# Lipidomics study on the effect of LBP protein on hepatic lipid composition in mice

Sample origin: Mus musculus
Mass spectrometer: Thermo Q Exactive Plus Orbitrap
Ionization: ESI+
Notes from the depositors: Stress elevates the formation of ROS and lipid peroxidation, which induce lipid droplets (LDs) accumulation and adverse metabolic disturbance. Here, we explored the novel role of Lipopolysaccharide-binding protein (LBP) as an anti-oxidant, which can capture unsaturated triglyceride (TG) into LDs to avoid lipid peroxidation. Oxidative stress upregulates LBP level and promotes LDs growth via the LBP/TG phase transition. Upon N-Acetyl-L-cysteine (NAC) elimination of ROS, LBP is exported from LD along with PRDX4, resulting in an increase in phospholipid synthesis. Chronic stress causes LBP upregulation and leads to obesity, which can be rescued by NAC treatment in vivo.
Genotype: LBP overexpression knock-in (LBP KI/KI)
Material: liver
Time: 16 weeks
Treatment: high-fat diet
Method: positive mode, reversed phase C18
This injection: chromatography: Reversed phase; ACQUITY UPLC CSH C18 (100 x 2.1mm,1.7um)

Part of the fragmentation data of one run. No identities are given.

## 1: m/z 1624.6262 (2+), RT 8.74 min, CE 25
86.0974   43; 104.1078   7; 146.9823   5; 184.0742   78; 185.0787   4; 198.0899   61; 478.3312   50; 479.3351   12; 550.3315   100; 551.3349   27; 623.5071   13; 624.5077   6; 645.4892   23; 646.4907   8; 769.4802   21; 770.4836   10; 806.5735   16; 807.5734   8; 818.0576   4; 820.5881   11; 821.5905   6; 828.5508   45; 829.5545   26; 830.5510   6; 900.5375   4; 964.6049   4; 1084.7759   4; 1085.7922   4; 1092.2245   4; 1092.7263   10; 1093.2227   8; 1220.3595   9; 1220.8452   33; 1221.3394   30; 1221.8312   10; 1624.6183   12

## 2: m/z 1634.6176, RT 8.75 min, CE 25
85.4954   2; 86.0974   18; 92.0588   3; 146.9824   18; 161.3643   1; 198.0898   5; 207.1283   1; 441.2398   1; 513.2396   2; 623.5067   10; 645.4877   100; 646.4909   2; 769.4808   63; 820.5885   3; 828.5542   95; 829.5536   2

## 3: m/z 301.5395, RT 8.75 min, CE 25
174.9853   100; 175.0419   94; 290.3629   85

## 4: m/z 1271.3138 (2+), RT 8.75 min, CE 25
86.0974   39; 92.0592   3; 104.1080   6; 146.9824   29; 184.0742   13; 198.0899   10; 284.0020   6; 301.5445   7; 478.3309   27; 479.3335   7; 513.2371   3; 550.3322   51; 551.3362   15; 552.3369   3; 623.5087   14; 624.5058   5; 645.4883   100; 646.4918   47; 647.4971   9; 648.2148   3; 650.2386   6; 769.4808   68; 770.4846   32; 771.4874   5; 828.5548   90; 829.5571   45; 830.5640   8; 860.4958   10; 861.4911   4; 905.5065   6; 906.4896   16; 907.4943   9; 1271.3147   2; 1712.0344   9; 1713.0414   11; 1714.0321   4

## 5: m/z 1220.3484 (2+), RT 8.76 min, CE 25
80.1473   5; 85.6390   5; 86.0972   40; 87.4381   5; 141.8015   4; 146.9825   31; 184.0740   100; 189.0215   5; 231.6267   5; 478.1250   5; 478.3307   8; 550.3360   23; 621.4861   11; 623.5045   10; 645.4875   96; 646.4892   25; 647.4955   7; 728.8685   5; 745.4753   8; 756.0625   5; 769.4783   60; 770.4785   19; 804.5448   16; 805.5538   7; 806.5732   30; 828.5536   99; 829.5621   30; 830.5566   7; 1198.0331   6; 1716.7589   6; 2277.7610   5

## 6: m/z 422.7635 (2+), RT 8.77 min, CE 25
86.0974   8; 87.6466   2; 92.1135   2; 125.0002   2; 163.0166   2; 287.4682   2; 294.6443   3; 301.5269   3; 301.5637   3; 313.2055   2; 367.1956   100; 419.2561   7; 478.3309   78; 550.3364   4; 663.9919   2; 827.2333   2

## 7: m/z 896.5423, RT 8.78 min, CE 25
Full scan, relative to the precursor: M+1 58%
86.0973   13; 92.0579   2; 95.0856   1; 146.9823   21; 441.2392   1; 478.3294   2; 513.2441   2; 550.3307   3; 575.5015   1; 623.5059   14; 645.4877   100; 769.4807   61; 828.5540   77

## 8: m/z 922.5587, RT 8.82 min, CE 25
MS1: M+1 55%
86.0973   14; 94.9486   2; 104.1071   1; 146.9823   22; 167.8687   1; 184.0730   1; 229.2418   1; 467.2550   1; 504.3465   2; 513.2391   2; 550.3306   4; 640.2323   1; 649.5211   11; 671.5039   100; 795.4966   60; 854.5703   81; 854.7667   1

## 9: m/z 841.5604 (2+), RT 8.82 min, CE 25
76.2515   7; 86.0973   30; 104.1081   12; 105.0726   7; 115.8623   9; 146.9827   32; 184.0739   29; 228.4591   7; 230.3952   8; 301.5442   10; 620.2533   9; 623.5079   13; 635.4863   9; 645.4869   100; 649.5220   8; 671.5046   96; 736.4441   10; 769.4851   60; 795.5038   73; 828.5572   57; 854.5659   56; 864.9230   8; 1216.3890   7; 1506.4315   9

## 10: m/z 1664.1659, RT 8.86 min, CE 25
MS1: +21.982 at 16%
86.0974   7; 104.1079   4; 125.0003   2; 184.0742   100; 198.0898   2; 301.5411   1; 666.4868   1; 671.5042   1; 725.5580   1; 832.5895   15

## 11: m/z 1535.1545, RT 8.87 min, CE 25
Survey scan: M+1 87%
86.0974   5; 104.1079   3; 125.0006   1; 184.0741   100; 198.0899   1; 542.4940   1; 666.4869   1; 703.5765   6; 832.5880   10; 1015.6516   1; 1535.1453   2

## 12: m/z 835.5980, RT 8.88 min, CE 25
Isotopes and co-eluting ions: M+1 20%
86.0974   7; 87.1006   1; 104.1078   1; 125.0006   4; 184.0742   100; 185.0776   30; 186.0785   18; 187.0820   2; 207.9990   1; 835.6077   6

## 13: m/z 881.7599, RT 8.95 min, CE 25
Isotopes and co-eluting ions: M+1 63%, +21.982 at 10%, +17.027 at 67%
81.0706   1; 83.0863   1; 85.1022   1; 95.0863   2; 97.1020   1; 97.9701   3; 109.1020   1; 111.1181   1; 124.9379   1; 142.9483   1; 146.9824   1; 229.9803   1; 239.2377   1; 265.2538   1; 286.9917   7; 465.2376   4; 466.2383   2; 509.2093   4; 510.2099   4; 577.5208   7; 579.5330   3; 580.5427   3; 581.5469   1; 597.2327   1; 599.5037   10; 603.5384   4; 607.5685   2; 608.5655   3; 625.5205   7; 651.5417   2; 692.5323   1; 698.5251   3; 793.4779   4; 794.4814   52; 822.5148   1; 881.7572   100

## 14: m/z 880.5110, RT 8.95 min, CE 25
81.0708   4; 83.0863   2; 85.1020   1; 86.0972   1; 95.0862   5; 97.1020   2; 109.1020   3; 123.1177   2; 124.9383   2; 142.9486   3; 146.9826   2; 229.9808   2; 465.2372   9; 509.2056   15; 509.2833   1; 575.5044   2; 577.5206   5; 578.5248   6; 579.5316   7; 580.5358   6; 596.2310   2; 597.4877   5; 599.5046   2; 601.5195   2; 603.5347   1; 605.5488   4; 606.5552   6; 607.5630   1; 623.4965   4; 624.5093   2; 651.5385   2; 691.5303   1; 697.5198   6; 793.4784   100; 821.5160   2; 880.5129   20

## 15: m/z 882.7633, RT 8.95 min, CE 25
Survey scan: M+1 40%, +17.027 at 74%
81.0708   2; 83.0863   1; 85.1020   1; 95.0862   1; 98.0818   3; 135.1184   1; 146.9826   1; 184.0742   6; 286.9904   5; 296.1286   1; 391.8735   1; 510.2094   2; 511.2149   1; 577.5239   6; 578.5204   4; 579.5300   1; 580.5418   2; 581.5441   1; 598.2280   1; 599.5026   4; 600.5052   6; 603.5436   1; 604.5409   3; 608.5651   1; 625.5186   3; 626.5220   5; 643.3801   1; 652.5487   1; 699.5245   1; 794.4833   3; 795.4847   22; 882.7625   100

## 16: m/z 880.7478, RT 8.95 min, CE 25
81.0706   2; 83.0863   2; 85.1022   1; 95.0863   3; 97.1020   2; 97.8578   2; 109.1019   2; 123.1179   1; 124.9382   2; 142.9491   2; 146.9823   2; 229.9813   1; 465.2378   10; 509.2059   14; 575.5109   1; 576.5060   1; 577.5219   1; 578.5245   3; 579.5355   11; 580.5363   3; 581.5417   2; 596.2262   2; 598.4896   2; 600.5103   2; 602.5256   1; 605.5516   1; 606.5541   3; 607.5652   5; 623.5025   1; 624.5079   3; 651.5411   1; 691.5338   1; 697.5190   7; 793.4788   100; 821.5165   2; 880.7482   49

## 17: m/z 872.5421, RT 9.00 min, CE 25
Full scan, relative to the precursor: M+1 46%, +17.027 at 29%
81.0706   2; 83.0864   1; 86.0974   16; 95.0864   2; 109.1021   1; 119.0857   1; 121.1018   1; 146.9825   25; 184.0742   2; 201.1306   1; 263.2395   1; 313.2745   6; 478.3310   2; 489.2401   3; 526.3277   4; 573.4877   3; 575.5054   7; 577.5220   2; 599.5048   12; 601.5203   3; 621.4886   100; 622.4924   1; 745.4814   58; 804.5546   91; 813.4824   1

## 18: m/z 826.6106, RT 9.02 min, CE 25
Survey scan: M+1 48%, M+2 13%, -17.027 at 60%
86.0975   3; 184.0350   1; 184.0742   100; 391.1625   3; 552.5086   2; 782.5719   18

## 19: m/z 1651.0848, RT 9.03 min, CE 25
79.0552   2; 81.0708   3; 83.0865   1; 85.1021   1; 91.0551   2; 93.0708   2; 95.0864   3; 105.0707   1; 107.0864   1; 109.1020   2; 117.0706   2; 119.0863   2; 131.0862   2; 133.1018   1; 145.1018   1; 155.8692   1; 184.0743   1; 239.2378   2; 313.2748   3; 354.2800   2; 385.2744   1; 623.5057   100; 624.5091   13; 764.5258   2

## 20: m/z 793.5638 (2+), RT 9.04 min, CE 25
86.0974   11; 125.0008   2; 146.9824   6; 184.0741   100; 185.0773   3; 301.5333   2; 313.2745   2; 368.1991   1; 478.3316   7; 526.3325   12; 527.3362   2; 599.5043   3; 621.4883   27; 622.4906   7; 624.5085   4; 652.5412   2; 745.4805   17; 746.4847   4; 782.5735   13; 783.5718   4; 793.5738   1; 804.5533   23; 805.5519   7; 1060.7865   1; 1421.3063   1

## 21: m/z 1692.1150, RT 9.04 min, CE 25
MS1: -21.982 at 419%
82.8282   2; 86.0973   15; 89.3917   3; 89.3987   1; 146.9824   23; 184.0741   14; 313.2750   4; 478.3317   1; 489.2402   2; 526.3295   1; 599.5062   8; 600.5114   1; 621.4880   98; 622.4915   17; 745.4805   58; 746.4839   11; 782.5675   1; 804.5543   100; 805.5585   19

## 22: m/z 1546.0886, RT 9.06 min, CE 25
86.0973   3; 125.0004   2; 184.0739   100; 185.0771   3; 782.5717   16; 783.5753   6

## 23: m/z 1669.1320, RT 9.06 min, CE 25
86.0973   3; 125.0005   2; 184.0739   100; 185.0772   2; 782.5718   17; 783.5754   4

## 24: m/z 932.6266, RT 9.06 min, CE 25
79.0552   2; 81.0708   4; 83.0863   3; 85.1021   3; 91.0553   4; 93.0706   2; 95.0863   5; 97.1022   3; 105.0706   3; 107.0863   2; 109.1019   3; 111.1176   1; 117.0708   1; 119.0862   4; 121.1019   2; 123.1176   2; 131.0861   2; 133.1020   3; 135.1177   1; 147.1176   1; 156.8780   1; 157.1020   1; 161.1337   1; 171.1173   2; 203.1805   7; 267.2692   3; 269.2272   3; 286.9913   11; 287.9942   2; 341.3062   54; 361.2782   2; 395.3165   2; 627.5377   100; 632.5760   1; 654.5550   1; 655.5555   3

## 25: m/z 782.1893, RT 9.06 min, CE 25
86.0974   7; 125.0007   3; 184.0742   100; 188.0057   3; 431.7127   3; 483.4978   4; 699.2899   3

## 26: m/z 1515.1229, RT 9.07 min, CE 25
86.0974   4; 125.0004   2; 184.0741   100; 185.0778   2; 198.0901   2; 341.3065   2; 627.5383   3; 732.5570   11; 733.5615   2; 782.5728   11; 783.5767   3; 1515.1185   2

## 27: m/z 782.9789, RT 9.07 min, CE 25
86.0974   4; 125.0005   2; 184.0741   100

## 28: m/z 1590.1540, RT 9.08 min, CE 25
86.0973   4; 104.1078   1; 125.0005   2; 184.0740   100; 198.0899   2; 782.5723   11; 808.5883   11; 1590.1509   3

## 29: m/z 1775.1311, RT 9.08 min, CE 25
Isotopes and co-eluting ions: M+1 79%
79.0552   2; 81.0708   4; 83.0865   2; 85.1022   2; 91.0551   4; 93.0707   2; 95.0864   5; 97.1020   3; 105.0707   3; 107.0864   1; 109.1020   3; 111.1176   1; 117.0706   1; 119.0862   4; 121.1019   2; 123.1175   2; 131.0861   2; 133.1018   3; 137.1332   1; 145.1019   1; 147.1176   2; 156.8765   1; 157.1017   1; 171.1176   1; 184.0743   1; 203.1802   6; 267.2693   2; 269.2273   3; 341.3062   49; 342.3092   3; 395.3167   3; 627.5370   100; 628.5405   12

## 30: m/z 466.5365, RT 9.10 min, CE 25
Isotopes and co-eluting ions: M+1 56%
116.6289   1; 466.5365   100
